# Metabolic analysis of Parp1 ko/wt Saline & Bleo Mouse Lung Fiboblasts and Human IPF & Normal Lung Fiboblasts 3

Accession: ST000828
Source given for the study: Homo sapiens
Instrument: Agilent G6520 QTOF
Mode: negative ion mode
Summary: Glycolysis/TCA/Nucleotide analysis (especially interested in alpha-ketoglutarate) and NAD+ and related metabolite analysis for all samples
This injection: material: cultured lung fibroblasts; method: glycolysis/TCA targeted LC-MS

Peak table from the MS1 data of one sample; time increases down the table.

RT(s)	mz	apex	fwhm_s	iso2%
1648	214.913	5.1e2	31	-
1649	236.177	6.3e2	16	-
1649	909.049	5.4e2	41	-
1649	635.349	4.9e2	17	-
1649	255.378	4.8e2	16	-
1650	194.907	1.0e3	18	-
1650	287.909	9.3e2	21	-
1650	503.271	5.9e2	30	-
1651	270.936	5.0e2	13	-
1651	693.971	4.9e2	58	-
1651	661.365	4.6e2	20	-
1653	116.969	1.0e3	32	-
1653	470.253	6.9e2	12	-
1653	313.907	6.6e2	24	-
1653	472.250	5.8e2	20	-
1654	380.981	5.1e2	20	-
1655	248.047	8.5e2	10	-
1655	209.068	7.1e2	21	-
1656	325.016	7.3e2	41	-
1656	299.001	7.2e2	24	-
1656	314.906	6.7e2	5	-
1656	177.041	6.6e2	10	-
1656	249.157	6.1e2	9	-
1656	501.264	5.2e2	22	-
1656	183.002	4.9e2	6	-
1657	435.078	5.1e2	14	-
1658	236.172	5.1e2	21	-
1658	271.086	5.1e2	5	-
1659	192.068	6.1e2	13	-
1659	294.179	5.1e2	16	-
1660	489.273	5.8e2	7	-
1661	423.092	4.9e2	48	-
1661	113.021	4.8e2	11	-
1662	128.035	1.2e3	51	-
1662	234.920	1.1e3	9	-
1662	311.907	6.1e2	38	-
1662	276.932	6.0e2	21	-
1662	989.011	6.0e2	13	-
1662	380.992	4.9e2	22	-
1663	755.982	9.5e2	111	-
1663	212.926	6.7e2	16	-
1663	132.997	5.6e2	11	-
1663	136.893	4.9e2	16	-
1664	214.914	5.8e2	11	-
1665	287.909	9.7e2	29	-
1665	260.920	5.2e2	15	-
1665	470.256	5.0e2	8	-
1666	193.055	1.1e3	12	-
1666	314.905	8.1e2	28	-
1666	332.920	6.5e2	7	-
1666	219.846	5.6e2	10	-
1666	130.089	5.6e2	14	-
1667	199.170	6.3e2	31	-
1668	271.158	1.0e3	61	-
1668	263.053	6.8e2	13	-
1668	257.238	5.6e2	35	-
1668	345.085	4.9e2	4	-
1669	177.038	6.6e2	6	-
1669	728.988	4.9e2	10	-
1670	257.818	7.1e2	19	-
1670	339.034	5.9e2	13	-
1671	274.052	5.6e2	25	-
1671	1080.002	5.0e2	6	-
1671	212.931	4.7e2	8	-
1672	192.070	5.8e2	14	-
1672	470.255	4.9e2	34	-
1673	1063.023	6.7e2	47	-
1673	269.246	6.2e2	6	-
1674	728.995	7.3e2	40	-
1674	335.901	5.3e2	32	-
1674	152.937	4.9e2	14	-
1675	241.213	1.0e3	14	-
1675	129.090	7.2e2	50	-
1675	257.924	6.6e2	39	-
1675	314.909	6.3e2	11	-
1675	345.006	5.4e2	8	-
1676	171.101	7.9e2	25	-
1676	366.885	6.1e2	73	-
1676	337.901	5.4e2	10	-
1676	489.279	5.2e2	37	-
1676	329.921	5.2e2	26	-
1676	513.297	5.1e2	15	-
1677	272.879	5.2e2	8	-
1678	150.933	6.8e2	3	-
1678	1046.005	6.7e2	30	-
1678	223.018	5.9e2	24	-
1678	357.932	5.0e2	8	-
1679	351.218	7.0e2	32	-
1679	130.088	6.0e2	11	-
1679	969.003	5.5e2	23	-
1680	115.075	1.2e3	19	-
1680	171.136	1.1e3	26	-
1680	253.215	8.5e2	66	-
1680	212.927	5.3e2	13	-
1681	152.933	5.5e2	12	-
1681	260.917	4.7e2	23	-
1682	265.147	1.0e3	23	-
1683	310.898	8.6e2	11	-
1683	339.028	5.6e2	7	-
1684	292.890	1.1e3	31	-
1684	223.022	6.2e2	9	-
1684	994.027	5.9e2	32	-
1685	325.017	8.6e2	32	-
1685	305.021	6.9e2	8	-
1685	387.023	5.8e2	23	-
1685	1010.019	5.0e2	63	-
1685	250.980	4.9e2	7	-
1685	132.997	4.7e2	13	-
1686	311.907	6.2e2	25	-
1687	255.821	6.8e2	19	-
1687	259.921	5.2e2	23	-
1688	271.086	5.3e2	22	-
1689	130.087	6.6e2	73	-
1689	882.023	5.1e2	11	-
1690	177.040	7.8e2	63	-
1690	211.930	7.0e2	51	-
1691	263.054	8.6e2	10	-
1691	709.939	5.7e2	42	-
1691	1032.005	4.7e2	21	-
1692	284.266	1.1e3	38	-
1692	173.955	1.1e3	12	-
1692	155.946	8.0e2	38	-
1693	310.902	7.2e2	25	-
1693	433.297	4.8e2	12	-
1694	331.917	4.6e2	17	-
1695	209.067	6.3e2	19	-
1695	345.088	4.8e2	26	-
1696	417.074	6.1e2	24	-
1696	174.056	4.9e2	4	-
1697	176.985	6.4e2	35	-
1697	212.929	5.6e2	8	-
1697	136.888	5.1e2	5	-
1697	183.006	4.9e2	16	-
1698	199.169	9.0e2	95	-
1698	332.911	7.1e2	9	-
1699	259.920	5.7e2	11	-
1700	171.099	9.8e2	8	-
1700	174.987	7.2e2	6	-
1702	351.219	6.0e2	34	-
1702	152.935	5.5e2	7	-
1702	269.247	5.5e2	32	-
1702	352.856	4.7e2	17	-
1704	116.970	8.4e2	28	-
1705	272.880	8.1e2	10	-
1705	209.065	7.7e2	11	-
1706	1008.003	1.1e3	125	-
1706	305.017	8.3e2	20	-
1706	1080.008	6.6e2	110	-
1707	757.977	4.7e2	27	-
1708	281.248	9.6e2	92	-
1708	186.974	5.2e2	14	-
1708	257.238	5.0e2	5	-
1708	313.910	4.9e2	8	-
1709	257.818	5.6e2	19	-
1709	339.031	5.5e2	15	-
1709	273.157	5.0e2	11	-
1709	260.917	4.7e2	6	-
1710	332.915	7.1e2	51	-
1710	396.867	5.4e2	19	-
1710	994.034	5.5e2	5	-
1711	268.157	5.5e2	7	-
1712	897.015	5.0e2	46	-
1713	152.936	5.6e2	12	-
1713	882.026	4.7e2	25	-
1714	233.925	8.4e2	12	-
1714	195.033	5.3e2	9	-
1714	214.913	4.8e2	19	-
1715	969.001	6.1e2	15	-
1715	487.285	5.1e2	7	-
1715	250.979	4.7e2	5	-
1716	292.890	9.6e2	61	-
1716	287.910	8.2e2	37	-
1716	248.043	7.9e2	19	-
1716	709.947	5.0e2	8	-
1717	171.104	9.1e2	12	-
1717	299.002	7.6e2	24	-
1717	305.018	5.9e2	7	-
1719	272.884	5.9e2	11	-
1720	174.954	1.2e3	75	-
1720	265.147	9.0e2	28	-
1720	174.986	6.8e2	26	-
1720	423.087	4.9e2	16	-
1720	212.929	4.6e2	25	-
1721	332.919	5.3e2	11	-
1722	305.023	7.7e2	8	-
1722	255.823	7.4e2	34	-
1722	257.924	7.2e2	81	-
1722	1045.999	6.9e2	31	-
1722	327.011	4.6e2	6	-
1723	129.091	7.7e2	23	-
1723	364.890	7.3e2	20	-
1723	269.243	6.4e2	8	-
1724	982.406	5.5e2	10	-
1724	257.822	5.3e2	7	-
1724	156.945	4.7e2	19	-
1724	259.918	4.7e2	20	-
1725	314.903	6.7e2	43	-
1725	351.223	4.6e2	9	-
1726	487.288	5.5e2	14	-
1727	856.979	1.0e3	69	-
